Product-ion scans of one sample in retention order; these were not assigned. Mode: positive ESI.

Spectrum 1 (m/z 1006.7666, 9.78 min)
top [above 60% of base peak]: m/z 226.9503
mid [5-25%]: m/z 158.9363, 158.9611, 200.9512, 216.9174, 227.9516, 270.9748, 294.9470, 336.9269, 362.9270, 394.8736, 404.9178, 420.8868, 430.9175, 462.8749, 464.8844, 498.9194, 528.8627

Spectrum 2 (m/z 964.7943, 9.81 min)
top [above 60% of base peak]: m/z 226.9515
high [25-60%]: m/z 216.9229, 352.8951, 420.8862
mid [5-25%]: m/z 135.0072, 158.9623, 200.9545, 218.9211, 284.9060, 294.9329, 352.8117, 354.8690, 362.9229, 430.9107, 490.8628, 556.8352, 556.8687, 624.8366

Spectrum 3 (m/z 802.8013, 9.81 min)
top [above 60% of base peak]: m/z 226.9493
high [25-60%]: m/z 158.9650, 200.9545
mid [5-25%]: m/z 162.0438, 226.8947, 260.9410, 270.9745, 294.9275, 310.9354, 326.9052, 336.9276, 352.8816, 352.8995, 362.9121, 394.8874, 430.9152, 540.9208, 800.4890

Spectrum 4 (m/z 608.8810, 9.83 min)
top [above 60% of base peak]: m/z 200.9509
mid [5-25%]: m/z 135.0014, 158.9679, 167.0550, 226.9476, 239.0979, 270.9657, 283.2598, 285.0136, 299.0439, 336.9378, 355.0707
low [below 5%]: m/z 105.0732, 182.8557, 240.0956, 267.0788, 269.9863, 303.0273

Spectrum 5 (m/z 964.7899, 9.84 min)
top [above 60% of base peak]: m/z 226.9510
high [25-60%]: m/z 216.9283, 420.8849
mid [5-25%]: m/z 158.9654, 227.9483, 270.9708, 294.9310, 352.8717, 352.9066, 354.9013, 362.9237, 430.9170, 488.8817, 489.8730, 556.8545, 556.8784, 624.8765, 685.4238

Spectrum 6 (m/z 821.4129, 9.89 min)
top [above 60% of base peak]: m/z 226.9512, 685.4378, 686.4368
high [25-60%]: m/z 158.9629, 216.9228
mid [5-25%]: m/z 200.9607, 216.8652, 218.9229, 342.8621, 344.8662, 352.8811, 410.8589, 420.8896, 430.9125, 685.3478, 686.3535, 687.4088, 687.4591

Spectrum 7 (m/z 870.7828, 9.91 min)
top [above 60% of base peak]: m/z 226.9482
high [25-60%]: m/z 200.9496
mid [5-25%]: m/z 135.0107, 158.9607, 216.9204, 270.9760, 294.9344, 336.9356, 344.8660, 362.9298, 396.9139, 430.9140, 685.3860
low [below 5%]: m/z 326.8938, 396.8163, 420.8772, 461.2059, 462.8708

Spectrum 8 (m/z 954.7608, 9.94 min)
top [above 60% of base peak]: m/z 226.9502
mid [5-25%]: m/z 134.9963, 158.9592, 200.9509, 216.9241, 270.9775, 344.8665, 352.8702, 352.8935, 362.9254, 394.8848, 404.9119, 406.9477, 410.8467, 420.8834, 478.8409, 488.8582, 588.5374

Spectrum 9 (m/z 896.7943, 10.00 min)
top [above 60% of base peak]: m/z 226.9518
high [25-60%]: m/z 216.9202, 352.8955, 362.9269, 420.8740
mid [5-25%]: m/z 158.9623, 172.0355, 200.9495, 218.9177, 270.9754, 276.9461, 286.9095, 294.9406, 353.9058, 430.8987, 488.8552, 489.8704, 556.8532

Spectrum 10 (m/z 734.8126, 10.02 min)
top [above 60% of base peak]: m/z 226.9510
high [25-60%]: m/z 158.9619, 200.9509
mid [5-25%]: m/z 135.0009, 190.9233, 202.9698, 216.9205, 258.9047, 270.9732, 294.9000, 294.9446, 326.8901, 336.9268, 362.9123, 394.8796, 601.4348, 691.5435, 732.6008

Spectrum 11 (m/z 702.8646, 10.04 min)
top [above 60% of base peak]: m/z 226.9506
mid [5-25%]: m/z 158.9657, 294.9412, 362.9211
low [below 5%]: m/z 227.9551, 430.9115

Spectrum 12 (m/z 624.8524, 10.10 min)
top [above 60% of base peak]: m/z 216.9239, 226.9502, 622.0250
high [25-60%]: m/z 158.9649
mid [5-25%]: m/z 176.0677, 200.9510, 218.9145, 284.9081, 352.8885, 393.9762, 413.9820, 477.9975, 539.9866, 540.0118, 558.0236, 621.9161, 623.0048, 623.0453

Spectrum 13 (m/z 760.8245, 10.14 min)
top [above 60% of base peak]: m/z 226.9500
high [25-60%]: m/z 216.9212
mid [5-25%]: m/z 158.9630, 200.9535, 216.8821, 218.9201, 352.8879, 362.9302, 420.8859
low [below 5%]: m/z 135.0069, 217.9299, 227.9558, 270.9756, 284.8973, 294.9071, 294.9391, 354.8984, 420.8541

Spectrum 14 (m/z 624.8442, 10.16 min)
top [above 60% of base peak]: m/z 226.9504, 622.0249
high [25-60%]: m/z 158.9606, 216.9197
mid [5-25%]: m/z 200.9523, 218.9159, 352.8980, 457.9836, 475.9917, 477.9905, 540.0035, 623.0154
low [below 5%]: m/z 135.0054, 148.9317, 217.9264, 331.9232, 539.9451, 621.8931

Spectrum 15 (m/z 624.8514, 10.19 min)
top [above 60% of base peak]: m/z 226.9485, 622.0298
high [25-60%]: m/z 158.9641, 216.9228
mid [5-25%]: m/z 158.9312, 200.9448, 218.9196, 331.9490, 352.9018, 393.9796, 455.9928, 475.9802, 477.9488, 539.9995, 621.9263, 621.9667, 622.9487, 623.0271

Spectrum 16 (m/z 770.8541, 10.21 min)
top [above 60% of base peak]: m/z 226.9494
mid [5-25%]: m/z 158.9637, 294.9329, 362.9259, 430.9135
low [below 5%]: m/z 227.9436

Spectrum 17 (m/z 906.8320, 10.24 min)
top [above 60% of base peak]: m/z 226.9503
high [25-60%]: m/z 362.9246
mid [5-25%]: m/z 158.9595, 200.9433, 216.9202, 226.8936, 294.9418, 336.9172, 430.9069, 498.8903, 566.8912
low [below 5%]: m/z 227.9614, 270.9781, 362.8484, 363.9254

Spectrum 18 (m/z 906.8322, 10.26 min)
top [above 60% of base peak]: m/z 226.9527
high [25-60%]: m/z 362.9250
mid [5-25%]: m/z 158.9647, 294.9373, 430.9130, 498.8923
low [below 5%]: m/z 200.9500, 226.9098, 227.9562, 298.0269, 336.9249, 431.9075

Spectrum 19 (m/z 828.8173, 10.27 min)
top [above 60% of base peak]: m/z 226.9505
high [25-60%]: m/z 216.9222
mid [5-25%]: m/z 158.9649, 200.9549, 218.9188, 270.9701, 284.8981, 294.9401, 352.8938, 354.8702, 354.8986, 362.9199, 420.8874, 422.8781, 430.9094, 556.8732
low [below 5%]: m/z 298.0240, 556.8243

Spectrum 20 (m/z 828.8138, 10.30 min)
top [above 60% of base peak]: m/z 226.9487
high [25-60%]: m/z 216.9213
mid [5-25%]: m/z 158.9634, 200.9518, 218.9203, 227.9455, 228.9566, 294.9379, 352.8915, 354.8905, 362.9338, 420.8849, 422.8868, 430.8684, 430.9182, 488.8785, 489.8632, 770.8519

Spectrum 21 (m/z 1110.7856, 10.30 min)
top [above 60% of base peak]: m/z 226.9471, 362.9195, 430.9126
high [25-60%]: m/z 498.9004, 566.8978
mid [5-25%]: m/z 135.0005, 158.9651, 177.0467, 294.9476, 377.2603, 420.8870, 431.9128, 617.5341, 634.8748, 635.8543, 692.7712, 702.8416, 702.8926

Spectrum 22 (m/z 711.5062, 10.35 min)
top [above 60% of base peak]: m/z 643.5220
high [25-60%]: m/z 644.5245
mid [5-25%]: m/z 200.9500, 216.9115, 226.9515, 306.8918, 643.4372, 645.5254
low [below 5%]: m/z 158.9651, 218.9203, 244.9702, 321.1342, 327.2133, 336.9202, 354.8851, 361.2714

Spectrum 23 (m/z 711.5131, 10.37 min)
top [above 60% of base peak]: m/z 643.5292
high [25-60%]: m/z 644.5224
mid [5-25%]: m/z 158.9601, 176.0580, 200.9526, 216.9113, 226.9502, 227.9195, 243.9382, 244.9727, 269.2936, 327.2236, 643.3336, 643.4247, 645.5289
low [below 5%]: m/z 226.8817, 336.9220, 644.3911

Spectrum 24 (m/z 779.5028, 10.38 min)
top [above 60% of base peak]: m/z 643.5280
high [25-60%]: m/z 226.9515, 644.5336
mid [5-25%]: m/z 158.9634, 200.9537, 206.8969, 216.7853, 216.9262, 218.8986, 270.9777, 286.8664, 300.9932, 310.9146, 336.9274, 362.9159, 644.4752, 645.5407, 775.6074

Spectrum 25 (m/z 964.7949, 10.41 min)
top [above 60% of base peak]: m/z 226.9510
mid [5-25%]: m/z 158.9643, 200.9538, 216.9207, 285.9273, 294.9341, 336.9246, 352.8933, 362.8747, 362.9054, 362.9377, 420.8768, 421.8902, 422.8651, 430.9062, 488.8685, 498.8846, 556.8554

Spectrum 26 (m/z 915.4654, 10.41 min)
top [above 60% of base peak]: m/z 226.9491
mid [5-25%]: m/z 135.0057, 158.9618, 200.9427, 336.9321, 410.8564, 430.9107, 643.5282
low [below 5%]: m/z 216.9118, 228.9520, 300.9894, 336.8927, 362.9147, 404.9157, 420.8830, 518.9320, 540.8734, 641.0481

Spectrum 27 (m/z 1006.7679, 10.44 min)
top [above 60% of base peak]: m/z 226.9497
high [25-60%]: m/z 362.9230
mid [5-25%]: m/z 158.9673, 216.9264, 218.9234, 226.9079, 270.9432, 270.9791, 294.9391, 326.8952, 336.9222, 395.9181, 396.9601, 420.8803, 430.9037, 462.8569, 464.9260, 566.8887

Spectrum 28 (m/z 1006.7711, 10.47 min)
top [above 60% of base peak]: m/z 226.9512
high [25-60%]: m/z 362.9272, 430.9049
mid [5-25%]: m/z 158.9643, 200.9561, 218.9191, 294.9293, 326.8972, 336.9315, 363.9293, 404.9026, 498.8404, 498.8944, 530.8683, 540.9037, 566.8920, 596.8123, 644.4823

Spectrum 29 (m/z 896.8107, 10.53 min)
top [above 60% of base peak]: m/z 226.9508
high [25-60%]: m/z 158.9648, 216.9236, 352.8945
mid [5-25%]: m/z 200.9561, 218.8993, 294.9455, 354.8925, 362.9208, 420.8726, 422.8865, 430.9142, 488.8699
low [below 5%]: m/z 227.9542, 294.9124, 424.0580, 540.8976, 626.8578

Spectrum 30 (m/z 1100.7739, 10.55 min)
top [above 60% of base peak]: m/z 226.9509
high [25-60%]: m/z 352.8860, 420.8890, 430.9094
mid [5-25%]: m/z 158.9582, 270.9783, 294.9423, 336.9252, 362.9275, 422.8772, 488.8738, 498.9007, 556.8168, 556.8515, 558.8496, 566.8830, 624.8587, 760.8159

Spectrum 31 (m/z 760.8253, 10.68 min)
top [above 60% of base peak]: m/z 226.9514
high [25-60%]: m/z 216.9196
mid [5-25%]: m/z 158.9657, 200.9524, 218.9202, 294.9353, 352.8961, 362.9330, 420.8876, 430.9226
low [below 5%]: m/z 202.9730, 227.9553, 292.9497, 352.8545, 354.8918, 421.2516, 422.8661, 490.9413

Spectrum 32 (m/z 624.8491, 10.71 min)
top [above 60% of base peak]: m/z 226.9511, 622.0240
high [25-60%]: m/z 158.9641, 216.9252
mid [5-25%]: m/z 135.0041, 146.0025, 158.9346, 200.9500, 218.9090, 226.9104, 352.8916, 393.9570, 475.9883, 477.9850, 478.9787, 539.9998, 558.0153, 623.0446

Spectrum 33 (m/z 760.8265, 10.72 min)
top [above 60% of base peak]: m/z 226.9511
high [25-60%]: m/z 216.9196
mid [5-25%]: m/z 158.9672, 200.9481, 216.8836, 218.9136, 294.9387, 352.8929, 354.8733, 420.8861
low [below 5%]: m/z 135.0040, 184.0719, 270.9766, 286.0394, 391.1818, 430.8978, 472.8761, 488.9258

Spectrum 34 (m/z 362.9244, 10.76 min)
top [above 60% of base peak]: m/z 158.9622
mid [5-25%]: m/z 226.9122, 226.9461, 361.1416

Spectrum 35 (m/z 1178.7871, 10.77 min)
top [above 60% of base peak]: m/z 226.9490
high [25-60%]: m/z 362.9321, 430.9146, 498.9070, 566.8828, 702.8669
mid [5-25%]: m/z 135.0018, 158.9597, 269.9922, 294.9350, 431.9160, 498.8127, 634.8027, 634.8777, 635.8693, 770.7745, 770.8605, 838.8462

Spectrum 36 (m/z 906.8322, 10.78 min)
top [above 60% of base peak]: m/z 226.9516
high [25-60%]: m/z 362.9209
mid [5-25%]: m/z 158.9659, 227.9566, 294.9382, 430.9084, 498.9051
low [below 5%]: m/z 135.0057, 295.9520, 430.8443

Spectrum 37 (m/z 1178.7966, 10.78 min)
top [above 60% of base peak]: m/z 226.9516
high [25-60%]: m/z 362.9240, 430.9079, 498.8885, 566.8907
mid [5-25%]: m/z 135.0011, 227.9488, 270.9750, 294.9326, 362.8596, 430.8462, 431.8997, 566.7837, 634.8130, 634.8809, 702.8693, 770.8544, 906.8192

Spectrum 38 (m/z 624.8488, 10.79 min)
top [above 60% of base peak]: m/z 226.9482, 622.0291
high [25-60%]: m/z 158.9635, 216.9219
mid [5-25%]: m/z 200.9505, 218.9225, 350.9973, 393.9759, 413.9656, 455.9848, 475.9914, 539.9290, 540.0045, 602.0287, 621.9424, 623.0357
low [below 5%]: m/z 148.9330, 351.9610

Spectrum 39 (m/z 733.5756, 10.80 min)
top [above 60% of base peak]: m/z 226.9504
high [25-60%]: m/z 351.2528, 733.5768
mid [5-25%]: m/z 158.9658, 184.0725, 200.9460, 216.9272, 226.8972, 227.9543, 270.9873, 352.2654, 352.8972, 362.9247, 430.9050
low [below 5%]: m/z 255.9716, 256.9519, 324.8951, 392.8914

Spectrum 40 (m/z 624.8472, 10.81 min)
top [above 60% of base peak]: m/z 226.9499, 622.0277
high [25-60%]: m/z 158.9654, 216.9262, 623.0307
mid [5-25%]: m/z 208.9579, 218.9139, 248.9755, 270.9693, 352.9023, 362.9275, 475.9963, 477.9377, 477.9846, 540.0021, 541.0025, 558.0031, 621.9096

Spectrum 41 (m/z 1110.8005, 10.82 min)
top [above 60% of base peak]: m/z 226.9497, 430.9142
high [25-60%]: m/z 362.9245, 498.9025, 566.8846
mid [5-25%]: m/z 158.9647, 216.9271, 294.9413, 430.8116, 431.9184, 437.1763, 498.8437, 499.9114, 567.8329, 567.8772, 634.8768, 702.8588, 770.8383

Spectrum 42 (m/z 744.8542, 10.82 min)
top [above 60% of base peak]: m/z 200.9522
high [25-60%]: m/z 135.0031, 226.9519, 270.9766, 336.9291
mid [5-25%]: m/z 134.0128, 158.9657, 200.9190, 216.9174, 243.9447, 269.9984, 294.9427, 336.8731, 336.9799, 362.9350, 377.2231, 472.8950, 741.5947

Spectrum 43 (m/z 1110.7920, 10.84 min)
top [above 60% of base peak]: m/z 226.9505, 430.9139
high [25-60%]: m/z 362.9242, 498.8984
mid [5-25%]: m/z 158.9636, 200.9552, 294.9295, 404.9182, 420.8659, 430.8372, 431.9107, 498.8213, 566.8842, 634.8786, 702.8167, 702.8849, 770.8698
low [below 5%]: m/z 216.9068

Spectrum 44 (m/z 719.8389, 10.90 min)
top [above 60% of base peak]: m/z 226.9497
mid [5-25%]: m/z 107.9705, 158.9658, 175.9520, 176.0558, 200.9532, 226.9203, 243.9332, 244.9762, 270.9576, 310.0164, 310.8982, 312.0456, 313.0376, 353.2205, 378.9300, 430.9224, 717.4946

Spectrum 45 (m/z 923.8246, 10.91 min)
top [above 60% of base peak]: m/z 226.9526
mid [5-25%]: m/z 134.9996, 158.9693, 200.9300, 200.9505, 226.8434, 243.9345, 270.9694, 294.9460, 312.0046, 312.0385, 362.9282, 378.9038, 430.9115, 447.8934, 450.8725, 515.9970, 922.0155

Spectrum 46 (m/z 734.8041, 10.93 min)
top [above 60% of base peak]: m/z 226.9497
high [25-60%]: m/z 158.9609
mid [5-25%]: m/z 134.9903, 184.0714, 200.9497, 243.9434, 270.9733, 294.9280, 336.9110, 351.2453, 362.9116, 430.9218
low [below 5%]: m/z 174.9627, 190.9668, 312.0427, 351.2076, 397.0197, 498.8776

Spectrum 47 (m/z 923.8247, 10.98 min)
top [above 60% of base peak]: m/z 226.9490
mid [5-25%]: m/z 158.9707, 175.0352, 200.9468, 243.9395, 244.9345, 244.9664, 270.9697, 294.9457, 311.9245, 362.9203, 379.9143, 380.9545, 430.9092, 447.8839, 447.9139, 498.8477, 922.0102

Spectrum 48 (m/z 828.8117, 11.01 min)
top [above 60% of base peak]: m/z 226.9476
high [25-60%]: m/z 216.9208
mid [5-25%]: m/z 135.0019, 158.9611, 200.9513, 218.9189, 227.9641, 270.9804, 284.9164, 294.9413, 338.9201, 352.8900, 354.8817, 362.9235, 420.8749, 430.9160, 490.8593
low [below 5%]: m/z 488.8658

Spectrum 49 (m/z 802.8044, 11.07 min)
top [above 60% of base peak]: m/z 226.9524
mid [5-25%]: m/z 158.9591, 216.9265, 227.9557, 270.9772, 294.9287, 362.9233, 430.9117, 498.8970, 566.8807, 735.5938
low [below 5%]: m/z 135.0016, 200.9583, 218.9227, 255.9973, 256.9565, 363.9077, 465.9243

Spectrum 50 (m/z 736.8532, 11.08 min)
top [above 60% of base peak]: m/z 226.9502
mid [5-25%]: m/z 135.0046, 158.9669, 190.9246, 270.9791, 294.9334, 362.8952, 362.9270, 430.8485, 430.9134, 498.8987
low [below 5%]: m/z 256.9700, 326.8793, 343.9324, 351.2575, 362.8572, 437.2047, 634.8792

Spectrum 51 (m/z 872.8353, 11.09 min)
top [above 60% of base peak]: m/z 226.9486
high [25-60%]: m/z 362.9294, 430.9074
mid [5-25%]: m/z 158.9654, 200.9531, 227.9565, 228.9586, 270.9872, 294.9347, 363.8912, 370.9401, 406.9628, 430.8518, 472.9127, 498.8969, 566.8958, 600.9659, 736.5674

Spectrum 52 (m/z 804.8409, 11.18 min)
top [above 60% of base peak]: m/z 226.9509
high [25-60%]: m/z 362.9279
mid [5-25%]: m/z 134.9962, 158.9615, 200.9465, 228.9274, 270.9770, 294.9361, 336.9299, 430.8734, 430.9155, 498.8971
low [below 5%]: m/z 226.8571, 226.8955, 330.9012, 498.8340, 502.0039, 566.8975

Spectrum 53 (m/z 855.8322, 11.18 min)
top [above 60% of base peak]: m/z 226.9539
mid [5-25%]: m/z 135.0042, 158.9415, 158.9642, 176.0681, 200.9476, 226.9027, 227.9526, 243.9316, 270.9800, 294.9368, 311.9260, 312.0389, 354.8971, 362.9337, 379.9137, 430.9205, 447.8896

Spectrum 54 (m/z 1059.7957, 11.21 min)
top [above 60% of base peak]: m/z 226.9495
high [25-60%]: m/z 498.8999
mid [5-25%]: m/z 158.9628, 200.9565, 243.9387, 270.9731, 294.9194, 362.9286, 379.9228, 430.8857, 430.9190, 447.9048, 515.8506, 566.9062, 582.8728, 583.8678, 634.8787, 651.8804

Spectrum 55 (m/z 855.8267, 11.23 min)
top [above 60% of base peak]: m/z 226.9516
high [25-60%]: m/z 158.9644
mid [5-25%]: m/z 175.0329, 176.0508, 200.9540, 243.9338, 260.9233, 270.9711, 294.9344, 311.0049, 311.9018, 311.9265, 312.0306, 336.9282, 362.9258, 379.8942, 430.9065, 515.8655

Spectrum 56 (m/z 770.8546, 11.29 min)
top [above 60% of base peak]: m/z 226.9512
mid [5-25%]: m/z 158.9625, 294.9387, 362.9237
low [below 5%]: m/z 227.9510, 430.9121

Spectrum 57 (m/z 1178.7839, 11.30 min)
top [above 60% of base peak]: m/z 226.9492, 430.9156, 498.8978
high [25-60%]: m/z 362.9277, 566.8887, 634.8660, 702.8573
mid [5-25%]: m/z 158.9653, 270.9797, 294.9382, 362.8759, 568.9084, 765.5227, 770.8253, 770.8661, 838.7944, 838.8491, 906.8344

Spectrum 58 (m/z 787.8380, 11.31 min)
top [above 60% of base peak]: m/z 226.9504
high [25-60%]: m/z 158.9632
mid [5-25%]: m/z 135.0001, 175.0356, 218.9068, 243.9417, 247.0708, 310.9299, 310.9868, 311.9238, 312.0351, 312.9976, 362.9214, 376.9337, 379.9061, 430.9090, 472.9074, 566.8723

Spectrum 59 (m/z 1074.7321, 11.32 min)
top [above 60% of base peak]: m/z 226.9508
high [25-60%]: m/z 362.9252, 430.9100
mid [5-25%]: m/z 158.9664, 228.9579, 243.9411, 294.9364, 430.8338, 460.9247, 496.9328, 498.8818, 498.9086, 566.8872, 642.9205
low [below 5%]: m/z 249.1561, 499.8443, 528.8477, 662.8701

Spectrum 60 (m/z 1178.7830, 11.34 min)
top [above 60% of base peak]: m/z 226.9510, 362.9253, 430.9125, 498.8976
high [25-60%]: m/z 566.8713, 634.8732, 702.8716
mid [5-25%]: m/z 158.9642, 294.9415, 363.9265, 431.9221, 432.9267, 634.7551, 634.8092, 702.8249, 704.8936, 770.8641, 838.8060

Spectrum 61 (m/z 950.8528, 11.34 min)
top [above 60% of base peak]: m/z 226.9490
high [25-60%]: m/z 200.9415, 270.9761, 336.9205, 362.9199
mid [5-25%]: m/z 135.0035, 243.9268, 268.9518, 336.8758, 338.9714, 404.8974, 404.9209, 406.9543, 430.8953, 472.9183, 473.9472, 474.9113, 474.9418

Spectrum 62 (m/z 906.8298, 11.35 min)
top [above 60% of base peak]: m/z 226.9508
high [25-60%]: m/z 362.9254
mid [5-25%]: m/z 158.9649, 294.9378, 430.9165, 498.9013, 566.8846
low [below 5%]: m/z 227.9574, 362.8582

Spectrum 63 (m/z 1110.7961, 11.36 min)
top [above 60% of base peak]: m/z 226.9504, 430.9137
high [25-60%]: m/z 362.9300, 498.9049, 566.8882
mid [5-25%]: m/z 158.9627, 294.9320, 431.9229, 500.8806, 566.7901, 634.8809, 702.8453, 770.8615
low [below 5%]: m/z 362.8247, 363.9157, 432.9149, 498.7794, 635.8706

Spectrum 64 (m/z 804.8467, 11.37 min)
top [above 60% of base peak]: m/z 226.9529
mid [5-25%]: m/z 135.0024, 158.9652, 200.9594, 228.9582, 270.9828, 294.9381, 362.9250, 430.9144, 498.8935, 566.8989
low [below 5%]: m/z 200.9369, 216.9232, 226.8890, 227.9546, 271.0077, 362.8742, 460.8916

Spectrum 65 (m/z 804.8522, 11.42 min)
top [above 60% of base peak]: m/z 226.9513
mid [5-25%]: m/z 158.9599, 200.9524, 226.9117, 227.9379, 294.9450, 362.9197, 363.9308, 406.9565, 430.9139, 498.9012, 566.8894
low [below 5%]: m/z 229.0121, 268.9480, 270.9705, 466.9079, 634.8751, 801.6277

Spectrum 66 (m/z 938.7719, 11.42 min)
top [above 60% of base peak]: m/z 226.9499
high [25-60%]: m/z 362.9252, 430.9088
mid [5-25%]: m/z 120.9875, 158.9613, 227.9546, 270.9728, 294.9435, 404.9167, 437.1830, 460.8524, 462.1850, 498.8973, 566.8820
low [below 5%]: m/z 301.2074, 311.9331, 498.9336, 702.8503

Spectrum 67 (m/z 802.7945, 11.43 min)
top [above 60% of base peak]: m/z 226.9512
mid [5-25%]: m/z 135.0036, 158.9633, 227.9563, 270.9763, 294.9396, 362.9227, 430.9120
low [below 5%]: m/z 232.9599, 243.9499, 260.9564, 269.9857, 430.8092, 450.9814, 483.9957, 798.6326, 800.4472

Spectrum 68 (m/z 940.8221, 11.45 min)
top [above 60% of base peak]: m/z 226.9482
high [25-60%]: m/z 430.9135
mid [5-25%]: m/z 200.9456, 270.9623, 294.9316, 362.8637, 362.9255, 363.9247, 394.9230, 404.9343, 498.8958, 515.8921, 530.8349, 566.8877, 583.9089, 634.8589, 675.0081
low [below 5%]: m/z 567.8864

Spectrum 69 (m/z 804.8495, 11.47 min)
top [above 60% of base peak]: m/z 226.9495
high [25-60%]: m/z 362.9211
mid [5-25%]: m/z 158.9659, 200.9441, 227.9521, 294.9384, 430.9137, 447.8970, 472.9231, 498.8883, 670.5928, 670.6116, 671.5930, 735.5464, 735.6021, 736.5571, 736.6058, 770.8088

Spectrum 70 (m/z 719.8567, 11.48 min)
top [above 60% of base peak]: m/z 226.9492
high [25-60%]: m/z 158.9659
mid [5-25%]: m/z 174.9556, 175.0313, 175.9554, 176.0679, 227.9524, 243.9315, 270.9476, 294.9286, 310.9861, 311.9264, 312.9676, 362.9057
low [below 5%]: m/z 135.0017, 158.9911, 270.9869, 447.8947

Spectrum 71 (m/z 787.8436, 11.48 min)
top [above 60% of base peak]: m/z 226.9507
high [25-60%]: m/z 243.9395
mid [5-25%]: m/z 107.9642, 135.0035, 158.9592, 175.0316, 176.0655, 209.0745, 294.9289, 312.0100, 312.0424, 314.0224, 345.1159, 362.9238, 382.9518, 430.8338, 430.9151, 610.9312

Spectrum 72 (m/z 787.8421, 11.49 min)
top [above 60% of base peak]: m/z 226.9512
mid [5-25%]: m/z 134.9881, 158.9646, 200.9513, 226.8748, 243.9368, 270.9866, 294.9377, 311.9230, 312.0448, 362.9298, 430.9160
low [below 5%]: m/z 158.9286, 176.0701, 227.9643, 255.9814, 283.0132, 348.9742

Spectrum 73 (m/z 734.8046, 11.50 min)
top [above 60% of base peak]: m/z 226.9530
high [25-60%]: m/z 158.9651, 367.2440
mid [5-25%]: m/z 243.9436, 294.9244, 362.9222, 365.2357, 367.1908, 368.2514, 430.9220, 670.6089
low [below 5%]: m/z 190.9774, 200.9533, 216.9200, 256.9524, 324.8989, 327.2236, 670.5261

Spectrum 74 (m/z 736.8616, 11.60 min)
top [above 60% of base peak]: m/z 226.9514
mid [5-25%]: m/z 158.9651, 294.9365, 362.9201, 367.2453, 368.2558, 430.9181, 670.5565, 670.6067
low [below 5%]: m/z 227.9569, 243.9417, 270.9836, 362.8539, 363.9143, 462.9668, 566.9071, 671.6247

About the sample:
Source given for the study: animalia
Instrument: maXis
Preparation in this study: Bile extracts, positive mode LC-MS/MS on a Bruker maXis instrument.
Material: bile
Method: positive mode LC-MS/MS, maXis
Study: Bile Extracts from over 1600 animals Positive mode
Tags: Bile Acids, Animals, Bile Salts
Accession: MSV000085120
